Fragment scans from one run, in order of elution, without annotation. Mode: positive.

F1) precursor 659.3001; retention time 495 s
strong (>30%): 659.3003
medium (5-30%): 657.4698
weak (<5%): 639.3251 582.2565 337.1146

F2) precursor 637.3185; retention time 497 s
strong (>30%): 637.3174 582.2576 581.2538 525.1906 393.0938
medium (5-30%): 583.2584 526.1973 469.1279 337.0298 147.1204
weak (<5%): 394.0999 338.0325 295.1137 239.0498

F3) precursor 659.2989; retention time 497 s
strong (>30%): 659.2999
medium (5-30%): 657.4651
weak (<5%): 337.1081 317.1758

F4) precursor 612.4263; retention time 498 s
strong (>30%): 612.4265
medium (5-30%): 610.4078 609.4270 609.3674 315.1053 279.2372
weak (<5%): 561.2598 317.1833

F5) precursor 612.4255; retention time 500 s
strong (>30%): 612.4257
medium (5-30%): 609.4149 317.1719 283.2675
weak (<5%): 609.9034 609.3381 315.1005 269.1382 245.1074

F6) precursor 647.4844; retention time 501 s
strong (>30%): 647.4837 337.1103
medium (5-30%): 645.4359 338.1148
weak (<5%): 281.1358

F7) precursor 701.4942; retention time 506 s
strong (>30%): 701.4937
weak (<5%): 699.4570 698.4802 659.2999 365.1512 337.1108

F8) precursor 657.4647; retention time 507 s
strong (>30%): 657.4659
weak (<5%): 655.4525 338.1137 337.1127

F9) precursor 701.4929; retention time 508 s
strong (>30%): 701.4931
medium (5-30%): 699.4707
weak (<5%): 365.1440

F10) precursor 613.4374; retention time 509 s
strong (>30%): 613.4387
medium (5-30%): 611.9131 611.4147 317.1780
weak (<5%): 610.4474 459.2900 451.2817 425.3369 277.2009

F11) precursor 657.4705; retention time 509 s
strong (>30%): 657.4655
medium (5-30%): 655.4186
weak (<5%): 654.4331 340.1161

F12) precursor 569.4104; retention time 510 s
strong (>30%): 569.4106
medium (5-30%): 368.3599
weak (<5%): 567.4280 567.3771 369.3634 337.1107 311.3056 133.0892

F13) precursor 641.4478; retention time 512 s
strong (>30%): 641.4438
medium (5-30%): 639.4431 305.1652
weak (<5%): 638.4198 338.1144

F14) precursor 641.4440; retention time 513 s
strong (>30%): 641.4445
medium (5-30%): 639.4224
weak (<5%): 638.4426 337.1159 305.1598

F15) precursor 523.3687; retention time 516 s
strong (>30%): 523.3691
medium (5-30%): 521.3533 265.1034

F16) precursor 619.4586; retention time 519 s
strong (>30%): 558.0247 540.0144 477.9957
medium (5-30%): 541.0185 476.0005 457.9890 455.9944 415.9796 413.9818 393.9768 351.9658 331.9620
weak (<5%): 353.9608 291.9395

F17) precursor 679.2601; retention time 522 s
strong (>30%): 365.1422 337.1090
medium (5-30%): 677.4528 366.1451 338.1131
weak (<5%): 676.4539 367.1443

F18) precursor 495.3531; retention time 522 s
strong (>30%): 495.3517
medium (5-30%): 493.3500 477.3390 433.3557 81.0731

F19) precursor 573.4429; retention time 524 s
strong (>30%): 573.4421
medium (5-30%): 337.1126
weak (<5%): 571.3777 411.3703 149.0582

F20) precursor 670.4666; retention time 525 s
strong (>30%): 670.4647
medium (5-30%): 667.5220
weak (<5%): 668.5266 668.4211 667.4214 505.3443

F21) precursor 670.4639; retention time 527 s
strong (>30%): 670.4640
medium (5-30%): 667.5261 667.4181
weak (<5%): 668.5187 668.4026 667.3606 407.2028 233.1797 117.0915

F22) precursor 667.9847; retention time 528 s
strong (>30%): 665.5042 665.4781 665.4226 664.4666 505.3411 447.2924 186.1269

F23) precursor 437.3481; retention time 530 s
strong (>30%): 437.3476
weak (<5%): 419.3393

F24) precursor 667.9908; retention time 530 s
strong (>30%): 666.4742 665.5067 665.4585 664.4800 459.3288 117.0912

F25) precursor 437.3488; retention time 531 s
strong (>30%): 437.3481
weak (<5%): 423.3669 420.3386 419.3387 287.2379 227.1449 215.1459 213.1274 191.1815 189.1655 187.1512 149.1006 121.1009 109.1014

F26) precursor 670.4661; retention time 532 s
strong (>30%): 670.4629
medium (5-30%): 667.5215 667.4190
weak (<5%): 668.5436 668.4517 459.3298 407.2188 337.1131

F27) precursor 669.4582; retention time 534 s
strong (>30%): 669.4558 667.4123
medium (5-30%): 667.5038 666.7599 459.3310 337.1145 206.0330 117.0899

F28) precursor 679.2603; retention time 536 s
strong (>30%): 365.1410 337.1093
medium (5-30%): 366.1456 338.1133
weak (<5%): 677.5157 677.4594 676.4575 367.1443 117.0924

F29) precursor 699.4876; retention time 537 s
strong (>30%): 699.4852
weak (<5%): 697.4821 696.9788 696.4710 563.3832 459.3186 349.1973 337.1062 117.0936

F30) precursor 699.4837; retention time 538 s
strong (>30%): 699.4851
weak (<5%): 697.5259 697.4645 696.4700 447.2876 401.2344 389.2465 349.1862 338.1164 337.1091 175.1344 157.1055 117.0935

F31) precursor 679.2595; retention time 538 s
strong (>30%): 365.1399 337.1100
medium (5-30%): 366.1445 338.1117
weak (<5%): 677.5028 677.4158 367.1485 365.0646 175.1361 157.1251 137.1064 117.0935 115.0758 108.0886

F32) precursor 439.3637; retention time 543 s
strong (>30%): 439.3646
medium (5-30%): 287.2402 233.1948 173.1327 149.0983 109.1036
weak (<5%): 301.2176 233.1566 189.1636 187.1524 177.1320 163.1521 163.1137 147.1185

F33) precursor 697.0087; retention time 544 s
strong (>30%): 665.6083 401.3599 384.3328
medium (5-30%): 695.4739 694.4659 693.4655 385.3363 355.3040 337.1112 227.1319 131.0876 105.0729

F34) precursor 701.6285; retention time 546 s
strong (>30%): 699.9854 699.4863 698.9750 698.4789 401.3576 384.3307
medium (5-30%): 666.6046 665.6064 402.3592 385.3340 365.1406 355.2980 337.1067 105.0722

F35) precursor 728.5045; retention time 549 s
strong (>30%): 728.5063
medium (5-30%): 726.8458 726.5065 726.1719 725.8373 725.5027
weak (<5%): 726.4499 725.9819 725.6374 621.4238 337.1083 157.1046

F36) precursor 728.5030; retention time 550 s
strong (>30%): 728.5054
medium (5-30%): 726.5073 726.1724 725.8405 725.5006
weak (<5%): 726.8414 724.9763 679.4694 447.3013 389.2550 233.1771 186.1260 175.1343 157.1208

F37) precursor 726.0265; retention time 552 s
strong (>30%): 724.4771 724.4094 723.4772 723.4038 563.3829 447.2962 389.2585 337.1096 233.1113 175.1341 157.1255 117.0907
medium (5-30%): 723.6142 505.3397

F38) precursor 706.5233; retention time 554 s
strong (>30%): 365.1409 117.0920
medium (5-30%): 703.5358 703.4653 651.3579 366.1428 233.1764 175.1361 157.1248 137.1096 115.0761 108.0865 99.0819 87.0471

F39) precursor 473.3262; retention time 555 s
strong (>30%): 361.1962 305.1346
medium (5-30%): 418.2639 417.2596 363.1784 362.1997 307.1130 306.1360 249.0698
weak (<5%): 473.3294 471.3366 363.2053 337.1103 251.0519

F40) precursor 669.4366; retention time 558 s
strong (>30%): 669.4334
medium (5-30%): 667.4060 647.4402 646.9343 646.4322 190.9045
weak (<5%): 667.4667

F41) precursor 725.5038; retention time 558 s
strong (>30%): 725.5021
medium (5-30%): 723.5101 723.4012 447.3019 337.1093 117.0925

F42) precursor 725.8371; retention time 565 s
strong (>30%): 725.8399
medium (5-30%): 409.2763 175.1360 117.0916 108.0875 87.0450

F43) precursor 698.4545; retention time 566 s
strong (>30%): 698.4598
medium (5-30%): 675.9555 337.1107
weak (<5%): 675.4594 675.4244 115.0780

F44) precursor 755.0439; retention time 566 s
strong (>30%): 679.4684 622.4238 621.4267 563.3800 453.2782 337.1082 284.8150 117.0931

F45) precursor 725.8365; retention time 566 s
strong (>30%): 725.8404
medium (5-30%): 175.1367 115.0761 87.0452
weak (<5%): 722.4909

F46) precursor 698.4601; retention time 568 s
strong (>30%): 698.4558
medium (5-30%): 675.4587
weak (<5%): 695.5492 676.4587 337.1064

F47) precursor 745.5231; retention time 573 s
strong (>30%): 745.5213 743.5053 743.0075 742.4980
medium (5-30%): 744.0040 447.2943 117.0923 115.0778

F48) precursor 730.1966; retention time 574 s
strong (>30%): 728.4837 727.9813 727.4794
medium (5-30%): 726.8439 726.5003 704.4785 505.3382 447.2933 389.2534 233.1768 175.1375 137.1080 117.0938 108.0879

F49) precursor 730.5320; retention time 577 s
strong (>30%): 728.4847 727.9818 727.4777
medium (5-30%): 728.9774 727.4000 704.9763 563.3812 447.2997 233.1812 175.1326 157.1228 117.0911 115.0762 108.0864

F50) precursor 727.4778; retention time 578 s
strong (>30%): 727.4796 725.8348 725.5043
medium (5-30%): 621.4386 447.2987 195.1517 186.1255 175.1368 157.1218 117.0955 115.0762 108.0884 87.0452
weak (<5%): 389.2561

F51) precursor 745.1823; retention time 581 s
strong (>30%): 745.1833
medium (5-30%): 337.0997

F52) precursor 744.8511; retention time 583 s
strong (>30%): 744.8554
medium (5-30%): 525.3629 467.8120 447.2964 438.2943 409.7636 409.2743
weak (<5%): 117.0932

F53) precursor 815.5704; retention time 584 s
strong (>30%): 815.5681
weak (<5%): 563.3822 505.3311 389.2543 365.1412 337.1050 186.1228 117.0933

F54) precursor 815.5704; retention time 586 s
strong (>30%): 815.5674
weak (<5%): 680.4576 679.4645 563.3763 505.3445 447.2951 338.1096 337.1025 175.1359 157.1013

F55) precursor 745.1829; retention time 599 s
strong (>30%): 745.1832
weak (<5%): 679.4451 525.3581 409.2737 389.2556 380.2517 232.1117 117.0925

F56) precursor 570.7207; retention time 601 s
strong (>30%): 570.7198
medium (5-30%): 249.0657 203.0949
weak (<5%): 337.1031

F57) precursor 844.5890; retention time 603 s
strong (>30%): 844.5851
weak (<5%): 842.5848 679.4534 365.1372 337.1048 215.1454

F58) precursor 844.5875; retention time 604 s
strong (>30%): 844.5848
medium (5-30%): 337.1053
weak (<5%): 338.1117

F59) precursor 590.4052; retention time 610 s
strong (>30%): 590.4015
weak (<5%): 365.1523 232.1153

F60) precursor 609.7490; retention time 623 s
strong (>30%): 609.7498
weak (<5%): 467.8175 447.2947 261.1355 174.0735

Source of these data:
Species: Homo sapiens
Mass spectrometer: maXis
Preparation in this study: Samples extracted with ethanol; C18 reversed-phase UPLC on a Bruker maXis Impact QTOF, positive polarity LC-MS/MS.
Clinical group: healthy late preterm infant
Method: C18 RP-UPLC maXis Impact positive mode
Material: skin swab
